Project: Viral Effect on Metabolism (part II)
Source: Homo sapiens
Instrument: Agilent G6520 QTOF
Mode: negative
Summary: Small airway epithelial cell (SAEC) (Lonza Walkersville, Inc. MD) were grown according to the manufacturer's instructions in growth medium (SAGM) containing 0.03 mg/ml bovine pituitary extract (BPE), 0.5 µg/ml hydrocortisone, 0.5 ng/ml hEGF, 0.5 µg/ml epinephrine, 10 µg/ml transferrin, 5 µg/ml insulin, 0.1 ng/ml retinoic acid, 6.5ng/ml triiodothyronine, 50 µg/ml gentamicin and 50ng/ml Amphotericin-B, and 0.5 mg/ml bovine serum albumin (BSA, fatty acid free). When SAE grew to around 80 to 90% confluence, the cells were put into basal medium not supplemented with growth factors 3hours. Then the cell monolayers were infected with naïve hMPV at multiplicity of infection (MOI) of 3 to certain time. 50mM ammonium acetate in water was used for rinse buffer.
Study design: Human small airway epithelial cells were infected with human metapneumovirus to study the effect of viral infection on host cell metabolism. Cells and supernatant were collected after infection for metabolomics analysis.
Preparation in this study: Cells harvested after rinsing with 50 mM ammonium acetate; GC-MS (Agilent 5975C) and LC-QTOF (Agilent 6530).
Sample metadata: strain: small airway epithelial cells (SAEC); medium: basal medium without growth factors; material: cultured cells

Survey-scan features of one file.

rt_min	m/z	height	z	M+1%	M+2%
1.75	633.392	2.3e3	-	-	-
1.75	430.251	2.2e3	-	-	-
1.75	593.344	2.0e3	-	-	-
1.75	539.312	1.9e3	-	-	-
1.75	619.350	1.9e3	-	-	-
1.75	752.540	1.9e3	-	-	-
1.75	528.279	1.7e3	-	-	-
1.75	431.226	1.7e3	-	-	-
1.75	456.263	1.6e3	-	-	-
1.75	428.264	1.6e3	-	-	-
1.75	306.151	1.6e3	-	-	-
1.75	634.385	1.5e3	-	-	-
1.75	405.227	1.4e3	-	-	-
1.75	375.197	1.4e3	-	-	-
1.75	281.109	1.3e3	-	-	-
1.75	785.422	1.2e3	-	-	-
1.75	506.292	1.2e3	-	-	-
1.76	334.146	3.6e3	-	-	-
1.76	211.066	3.3e3	-	-	-
1.76	361.193	3.2e3	-	-	-
1.76	625.393	3.1e3	-	-	-
1.76	661.374	3.0e3	-	-	-
1.76	590.351	2.7e3	-	-	-
1.76	617.355	2.7e3	-	-	-
1.76	289.075	2.3e3	-	-	-
1.76	500.265	2.3e3	-	-	-
1.76	486.257	2.2e3	-	-	-
1.76	490.296	2.2e3	-	-	-
1.76	621.356	2.2e3	-	-	-
1.76	616.469	2.2e3	-	-	-
1.76	737.518	2.1e3	-	-	-
1.76	563.348	2.1e3	-	-	-
1.76	545.299	2.0e3	-	-	-
1.76	775.438	2.0e3	-	-	-
1.76	289.121	1.9e3	-	-	-
1.76	392.240	1.8e3	-	-	-
1.76	369.103	1.8e3	-	-	-
1.76	469.266	1.8e3	-	-	-
1.76	397.136	1.8e3	-	-	-
1.76	611.351	1.6e3	-	-	-
1.76	555.313	1.6e3	-	-	-
1.76	350.113	1.5e3	-	-	-
1.76	532.305	1.5e3	-	-	-
1.76	575.313	1.4e3	-	-	-
1.76	468.257	1.4e3	-	-	-
1.76	651.396	1.4e3	-	-	-
1.76	512.287	1.3e3	-	-	-
1.76	729.433	1.3e3	-	-	-
1.76	594.329	1.3e3	-	-	-
1.76	454.249	1.2e3	-	-	-
1.76	178.047	1.2e3	-	-	-
1.76	559.307	1.2e3	-	-	-
1.78	220.066	4.0e3	-	-	-
1.78	391.242	3.5e3	-	-	-
1.78	365.227	3.0e3	-	-	-
1.78	318.148	2.8e3	-	-	-
1.78	262.077	2.7e3	-	-	-
1.78	388.136	2.5e3	-	-	-
1.78	457.281	2.3e3	-	-	-
1.78	610.352	2.3e3	-	-	-
1.78	419.242	2.2e3	-	-	-
1.78	361.189	2.2e3	-	-	-
1.78	543.300	2.1e3	-	-	-
1.78	271.022	2.1e3	-	-	-
1.78	501.285	2.0e3	-	-	-
1.78	383.122	2.0e3	-	-	-
1.78	538.327	2.0e3	-	-	-
1.78	519.299	2.0e3	1	46	82
1.78	556.323	1.9e3	-	-	-
1.78	502.345	1.7e3	-	-	-
1.78	544.301	1.7e3	-	-	-
1.78	287.222	1.6e3	-	-	-
1.78	542.315	1.4e3	-	-	-
1.78	584.342	1.4e3	-	-	-
1.78	496.275	1.4e3	-	-	-
1.78	597.360	1.3e3	-	-	-
1.78	493.296	1.3e3	-	-	-
1.78	400.234	1.3e3	-	-	-
1.78	681.370	1.2e3	-	-	-
1.78	547.306	1.2e3	-	-	-
1.80	291.101	4.1e3	-	-	-
1.80	304.171	3.7e3	-	-	-
1.80	257.046	3.4e3	-	-	-
1.80	529.290	3.3e3	-	-	-
1.80	592.332	3.2e3	-	-	-
1.80	488.280	3.0e3	-	-	-
1.80	499.285	2.5e3	-	-	-
1.80	531.288	2.4e3	-	-	-
1.80	339.034	2.4e3	-	-	-
1.80	495.282	2.2e3	-	-	-
1.80	618.348	1.7e3	-	-	-
1.80	540.314	1.7e3	-	-	-
1.80	235.111	1.6e3	-	-	-
1.80	554.335	1.5e3	-	-	-
1.80	498.269	1.5e3	-	-	-
1.80	349.196	1.4e3	-	-	-
1.80	327.016	1.4e3	-	-	-
1.80	679.368	1.4e3	-	-	-
1.80	604.344	1.3e3	-	-	-
1.80	145.034	1.3e3	-	-	-
